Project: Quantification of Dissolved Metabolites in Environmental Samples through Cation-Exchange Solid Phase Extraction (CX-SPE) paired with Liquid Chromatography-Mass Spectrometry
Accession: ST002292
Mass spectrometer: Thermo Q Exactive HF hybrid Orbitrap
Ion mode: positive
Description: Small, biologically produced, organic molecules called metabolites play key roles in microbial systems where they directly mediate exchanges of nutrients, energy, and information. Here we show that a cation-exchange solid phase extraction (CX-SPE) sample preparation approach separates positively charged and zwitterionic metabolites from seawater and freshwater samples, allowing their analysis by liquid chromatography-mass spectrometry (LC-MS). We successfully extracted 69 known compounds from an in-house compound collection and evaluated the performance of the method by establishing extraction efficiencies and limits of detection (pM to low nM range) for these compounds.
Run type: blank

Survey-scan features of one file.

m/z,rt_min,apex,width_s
219.047,6.42,1.7e4,9
82.066,6.42,1.7e4,7
283.166,6.42,1.5e4,5
160.108,6.42,1.4e4,7
370.186,6.42,1.4e4,11
329.280,6.43,4.1e4,102
369.102,6.43,2.1e4,14
150.092,6.43,2.0e4,22
170.027,6.43,1.8e4,36
506.206,6.45,3.4e4,70
209.129,6.45,2.9e4,155
149.014,6.45,1.7e4,9
140.986,6.46,2.1e4,13
215.103,6.46,1.7e4,10
82.053,6.46,1.6e4,11
336.148,6.48,3.4e4,107
145.986,6.48,2.1e4,11
180.113,6.48,1.9e4,43
143.118,6.49,1.6e4,16
163.087,6.51,1.6e4,14
251.985,6.51,1.6e4,8
406.189,6.51,1.4e4,6
228.215,6.53,1.7e4,15
416.215,6.53,1.7e4,15
147.092,6.53,1.5e4,6
126.077,6.54,3.3e4,8
134.097,6.54,2.1e4,9
388.197,6.54,1.7e4,11
176.092,6.54,1.5e4,10
217.107,6.56,2.2e4,8
185.129,6.56,1.8e4,24
298.176,6.56,1.7e4,31
289.176,6.56,1.4e4,5
226.211,6.57,3.0e4,71
717.128,6.57,2.2e4,30
394.190,6.59,3.6e4,162
227.165,6.59,2.3e4,13
194.129,6.59,2.3e4,133
172.110,6.59,2.0e4,8
493.327,6.59,2.0e4,13
102.055,6.59,1.9e4,10
257.165,6.59,1.8e4,22
138.055,6.59,1.6e4,8
506.225,6.59,1.5e4,28
297.192,6.59,1.5e4,7
370.234,6.59,1.4e4,8
126.078,6.60,4.4e4,11
438.179,6.60,3.4e4,40
207.124,6.60,2.3e4,36
331.202,6.60,2.1e4,46
256.264,6.60,2.0e4,23
181.109,6.60,1.8e4,21
113.046,6.60,1.7e4,11
218.211,6.60,1.7e4,8
216.124,6.60,1.6e4,15
319.055,6.60,1.6e4,9
304.176,6.60,1.3e4,8
294.033,6.62,4.6e4,85
158.081,6.62,2.9e4,67
382.201,6.62,2.9e4,70
169.097,6.62,2.3e4,103
302.139,6.62,2.1e4,33
370.187,6.62,1.7e4,8
255.207,6.62,1.6e4,7
185.165,6.64,7.8e4,41
170.118,6.64,2.7e4,94
411.261,6.64,2.7e4,103
105.034,6.64,2.0e4,18
124.040,6.64,1.9e4,30
149.060,6.64,1.8e4,6
421.049,6.64,1.4e4,4
181.097,6.65,2.9e4,48
88.022,6.65,1.9e4,29
172.170,6.65,1.9e4,6
212.165,6.65,1.6e4,13
505.222,6.67,6.1e4,74
453.190,6.67,2.4e4,26
245.096,6.67,2.3e4,95
215.077,6.67,1.7e4,20
412.993,6.67,1.3e4,5
178.986,6.68,2.1e4,70
144.081,6.68,2.0e4,8
371.327,6.68,1.8e4,6
268.155,6.68,1.7e4,9
140.959,6.68,1.7e4,9
152.107,6.68,1.6e4,9
164.107,6.70,2.3e4,24
131.082,6.70,2.0e4,11
165.139,6.70,1.7e4,8
318.155,6.70,1.7e4,21
254.064,6.70,1.5e4,6
227.164,6.71,2.4e4,7
82.946,6.71,2.2e4,95
162.113,6.71,2.1e4,12
245.113,6.71,1.9e4,6
579.688,6.71,1.8e4,13
145.097,6.71,1.8e4,30
251.985,6.71,1.8e4,22
352.047,6.71,1.6e4,16
217.107,6.75,2.3e4,23
108.081,6.75,1.8e4,13
539.227,6.75,1.7e4,13
217.089,6.75,1.6e4,4
132.056,6.76,2.1e4,27
143.118,6.76,2.0e4,6
147.081,6.76,1.7e4,11
335.159,6.76,1.6e4,5
164.118,6.76,1.6e4,13
161.050,6.76,1.5e4,10
154.050,6.78,2.2e4,18
255.207,6.78,1.5e4,8
257.968,6.78,1.5e4,8
561.082,6.79,2.5e4,21
195.113,6.79,2.1e4,20
234.185,6.79,1.8e4,9
135.044,6.79,1.8e4,36
109.102,6.79,1.7e4,7
144.928,6.79,1.6e4,13
241.003,6.79,1.6e4,14
155.082,6.79,1.6e4,8
220.170,6.79,1.6e4,5
244.118,6.81,2.3e4,17
179.118,6.81,2.0e4,28
262.144,6.81,1.9e4,7
506.040,6.81,1.7e4,29
243.134,6.81,1.6e4,8
149.060,6.82,1.8e4,7
177.114,6.82,1.7e4,7
294.134,6.82,1.3e4,8
158.097,6.84,2.1e4,43
224.128,6.84,1.7e4,13
193.095,6.86,9.6e4,105
229.155,6.86,4.2e4,16
137.071,6.86,2.8e4,210
215.103,6.86,2.1e4,23
579.688,6.86,1.8e4,8
358.234,6.86,1.7e4,6
349.994,6.86,1.5e4,10
422.185,6.87,8.2e4,70
222.149,6.87,1.9e4,21
421.049,6.87,1.9e4,32
216.067,6.87,1.9e4,39
159.031,6.87,1.9e4,19
215.077,6.87,1.7e4,7
416.215,6.87,1.6e4,6
141.102,6.89,2.0e4,41
141.066,6.89,2.0e4,67
236.128,6.90,6.7e4,19
251.223,6.90,3.0e4,61
540.535,6.90,2.6e4,8
139.098,6.90,2.3e4,29
148.097,6.90,2.1e4,42
127.062,6.90,2.1e4,9
242.284,6.90,1.9e4,13
126.078,6.92,4.4e4,21
391.190,6.92,3.2e4,121
247.166,6.92,2.0e4,21
225.123,6.92,1.8e4,9
140.071,6.92,1.8e4,31
210.185,6.92,1.7e4,19
536.165,6.92,1.4e4,10
136.076,6.93,2.4e4,38
273.147,6.93,2.3e4,51
179.093,6.93,1.5e4,9
283.165,6.93,1.5e4,8
106.066,6.93,1.4e4,5
244.264,6.95,1.9e4,10
115.051,6.95,1.4e4,10
136.022,6.96,6.0e4,126
280.121,6.96,2.8e4,112
140.986,6.96,2.3e4,35
67.030,6.96,2.0e4,36
127.050,6.96,1.9e4,19
406.204,6.98,2.7e4,149
157.083,7.00,3.7e4,14
257.968,7.00,2.0e4,10
539.228,7.00,2.0e4,8
151.073,7.00,1.9e4,8
245.150,7.00,1.8e4,26
352.260,7.00,1.6e4,11
200.184,7.00,1.5e4,6
105.034,7.00,1.4e4,8
60.082,7.01,2.4e4,17
466.991,7.01,1.9e4,13
314.180,7.01,1.4e4,8
82.049,7.03,1.3e4,7
217.089,7.04,2.0e4,17
181.034,7.04,1.9e4,17
344.228,7.04,1.6e4,8
139.073,7.06,6.0e4,14
130.061,7.06,2.4e4,73
102.014,7.06,1.8e4,15
477.226,7.06,1.5e4,7
152.071,7.07,2.4e4,68
366.211,7.07,1.9e4,12
90.056,7.07,1.5e4,10
281.150,7.09,2.6e4,132
240.233,7.09,1.4e4,8
212.165,7.09,1.4e4,6
170.118,7.11,2.5e4,117
